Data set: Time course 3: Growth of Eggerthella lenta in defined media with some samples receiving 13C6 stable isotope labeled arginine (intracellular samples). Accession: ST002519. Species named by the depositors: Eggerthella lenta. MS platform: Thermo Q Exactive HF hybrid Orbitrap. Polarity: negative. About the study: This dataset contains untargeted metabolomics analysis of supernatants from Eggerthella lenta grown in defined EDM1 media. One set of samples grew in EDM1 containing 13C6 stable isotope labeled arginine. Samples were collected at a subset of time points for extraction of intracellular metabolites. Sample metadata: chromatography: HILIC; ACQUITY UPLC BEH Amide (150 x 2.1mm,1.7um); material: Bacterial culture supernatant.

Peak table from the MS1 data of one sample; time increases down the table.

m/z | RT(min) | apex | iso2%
185.866 | 1.20 | 9.6e4 | -
187.929 | 1.20 | 8.0e4 | -
170.884 | 1.20 | 7.4e4 | -
122.894 | 1.20 | 6.9e4 | -
186.898 | 1.20 | 6.2e4 | -
228.070 | 1.20 | 5.6e4 | -
143.939 | 1.20 | 4.7e4 | -
183.898 | 1.20 | 3.7e4 | -
249.849 | 1.20 | 3.3e4 | -
353.849 | 1.20 | 3.1e4 | -
118.030 | 1.20 | 3.0e4 | -
212.087 | 1.20 | 2.8e4 | -
180.919 | 1.20 | 2.7e4 | -
275.907 | 1.20 | 2.2e4 | -
113.024 | 1.20 | 2.2e4 | -
251.846 | 1.20 | 2.0e4 | -
92.920 | 1.20 | 2.0e4 | -
364.874 | 1.20 | 2.0e4 | -
187.813 | 1.20 | 1.9e4 | -
235.909 | 1.20 | 1.9e4 | -
493.820 | 1.20 | 1.8e4 | -
145.862 | 1.20 | 1.5e4 | -
356.829 | 1.20 | 1.5e4 | -
149.913 | 1.20 | 1.5e4 | -
60.976 | 1.20 | 1.4e4 | -
195.103 | 1.20 | 1.6e5 | -
222.914 | 1.20 | 1.5e4 | -
321.979 | 1.23 | 1.7e5 | -
282.976 | 1.23 | 1.7e5 | -
234.970 | 1.23 | 1.0e5 | -
253.944 | 1.23 | 9.0e4 | -
255.942 | 1.23 | 3.0e4 | -
190.918 | 1.23 | 2.7e4 | -
62.985 | 1.23 | 2.4e4 | -
213.917 | 1.23 | 1.8e4 | -
165.909 | 1.23 | 1.8e4 | -
186.114 | 1.23 | 1.6e4 | -
251.060 | 1.23 | 1.6e4 | -
241.967 | 1.23 | 1.5e4 | -
280.975 | 1.24 | 2.0e5 | -
